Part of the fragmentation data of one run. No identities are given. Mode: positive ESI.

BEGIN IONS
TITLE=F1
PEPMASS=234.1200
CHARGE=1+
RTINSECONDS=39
70.0655 34
74.0601 57
97.0761 33
108.0634 29
188.0932 31
217.0976 100
END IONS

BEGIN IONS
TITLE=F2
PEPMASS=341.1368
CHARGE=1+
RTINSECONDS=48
84.0803 3
110.0709 5
135.9567 3
181.8209 3
214.0298 3
341.1354 100
END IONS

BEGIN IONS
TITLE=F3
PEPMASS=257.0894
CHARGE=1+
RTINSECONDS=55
80.9658 5
140.0683 31
257.0893 100
END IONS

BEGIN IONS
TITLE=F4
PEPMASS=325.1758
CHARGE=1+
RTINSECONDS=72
96.0440 7
125.0710 38
188.1565 7
225.1236 58
325.1755 100
END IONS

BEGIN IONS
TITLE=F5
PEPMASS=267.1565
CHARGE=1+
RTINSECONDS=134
160.8905 9
163.1892 8
182.8061 8
267.1565 100
END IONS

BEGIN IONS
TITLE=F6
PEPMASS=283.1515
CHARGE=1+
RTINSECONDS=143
84.0812 5
168.0448 6
221.1519 6
265.1414 25
283.1520 100
END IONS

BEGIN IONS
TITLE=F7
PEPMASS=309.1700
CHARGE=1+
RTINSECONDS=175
81.9282 2
84.0814 2
101.0598 3
137.0960 2
200.7972 2
270.2980 2
309.1672 100
END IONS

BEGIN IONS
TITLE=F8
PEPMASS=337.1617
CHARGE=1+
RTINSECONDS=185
52.0273 4
84.0812 16
137.0457 8
176.0714 4
337.1627 100
END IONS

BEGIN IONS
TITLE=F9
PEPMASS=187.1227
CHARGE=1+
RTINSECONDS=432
63.9455 2
85.9366 3
88.0216 28
122.9646 11
187.1228 100
END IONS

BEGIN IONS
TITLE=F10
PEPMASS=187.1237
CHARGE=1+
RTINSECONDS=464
83.0857 3
88.0216 18
122.9642 12
187.1227 100
END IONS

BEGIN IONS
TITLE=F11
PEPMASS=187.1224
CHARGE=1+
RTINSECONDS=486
83.0854 2
88.0214 13
94.0476 2
122.9642 9
187.1225 100
END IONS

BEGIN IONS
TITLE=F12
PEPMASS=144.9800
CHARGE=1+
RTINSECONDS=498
62.9294 19
103.9554 14
121.9660 100
END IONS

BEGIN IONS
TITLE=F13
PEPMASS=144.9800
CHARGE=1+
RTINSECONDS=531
62.9293 17
103.9553 12
121.9659 100
144.9820 4
END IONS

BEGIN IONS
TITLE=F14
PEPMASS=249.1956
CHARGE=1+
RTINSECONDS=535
190.1592 9
249.1956 100
END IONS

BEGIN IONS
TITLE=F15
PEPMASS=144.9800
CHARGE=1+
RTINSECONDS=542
62.9294 18
103.9553 11
121.9659 100
144.9821 5
END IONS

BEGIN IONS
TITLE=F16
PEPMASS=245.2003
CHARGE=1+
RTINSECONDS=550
188.1427 7
245.2014 100
END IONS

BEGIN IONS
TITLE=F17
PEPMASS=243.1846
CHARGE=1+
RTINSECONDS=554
120.1628 4
162.9837 4
184.8878 7
243.1849 100
END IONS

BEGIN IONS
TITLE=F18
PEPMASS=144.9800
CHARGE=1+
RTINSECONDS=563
62.9293 16
103.9554 10
121.9659 100
144.9817 4
END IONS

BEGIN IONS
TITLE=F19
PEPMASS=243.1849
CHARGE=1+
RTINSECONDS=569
53.7448 4
56.1233 4
94.6428 4
151.0728 4
243.1852 100
END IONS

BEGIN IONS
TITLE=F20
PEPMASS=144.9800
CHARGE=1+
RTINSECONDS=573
62.9294 15
103.9554 13
120.9650 4
121.9660 100
144.9826 4
END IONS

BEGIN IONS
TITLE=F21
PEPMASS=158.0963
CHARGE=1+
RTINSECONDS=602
102.0912 6
115.9645 8
117.9594 12
135.9700 5
158.0961 100
END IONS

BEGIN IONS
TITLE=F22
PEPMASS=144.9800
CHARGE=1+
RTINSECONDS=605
62.9294 20
103.9554 13
120.9648 4
121.9660 100
144.9818 5
END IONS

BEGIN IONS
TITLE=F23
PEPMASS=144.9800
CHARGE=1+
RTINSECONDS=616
62.9294 19
103.9553 13
120.9647 4
121.9660 100
144.9820 6
END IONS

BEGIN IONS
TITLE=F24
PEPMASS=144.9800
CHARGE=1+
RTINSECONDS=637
62.9293 20
103.9553 13
121.9660 100
END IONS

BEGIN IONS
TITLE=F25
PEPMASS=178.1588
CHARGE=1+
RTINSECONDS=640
77.0114 2
178.1586 100
END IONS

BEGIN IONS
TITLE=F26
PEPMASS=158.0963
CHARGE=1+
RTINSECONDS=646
68.0796 4
90.9765 22
102.0913 7
148.0250 4
158.0962 100
END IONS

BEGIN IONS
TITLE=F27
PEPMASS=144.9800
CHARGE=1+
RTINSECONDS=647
62.9294 24
103.9554 15
121.9660 100
END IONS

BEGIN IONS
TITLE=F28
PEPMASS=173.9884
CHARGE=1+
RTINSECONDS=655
87.9771 100
119.9141 70
END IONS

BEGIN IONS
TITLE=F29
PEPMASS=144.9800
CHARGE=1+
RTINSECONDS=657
62.9294 17
103.9555 13
121.9660 100
144.9820 5
END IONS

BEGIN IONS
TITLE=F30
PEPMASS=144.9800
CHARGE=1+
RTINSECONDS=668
62.9294 20
103.9555 12
121.9660 100
144.9819 4
END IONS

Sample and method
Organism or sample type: Rattus norvegicus
MS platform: Q Exactive
This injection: extract: 50% MeOH; method: C18 reverse phase, positive mode, Q Exactive; setting: site MI; material: cecum
Title: CMI - SEED - Cecum Metabolomics
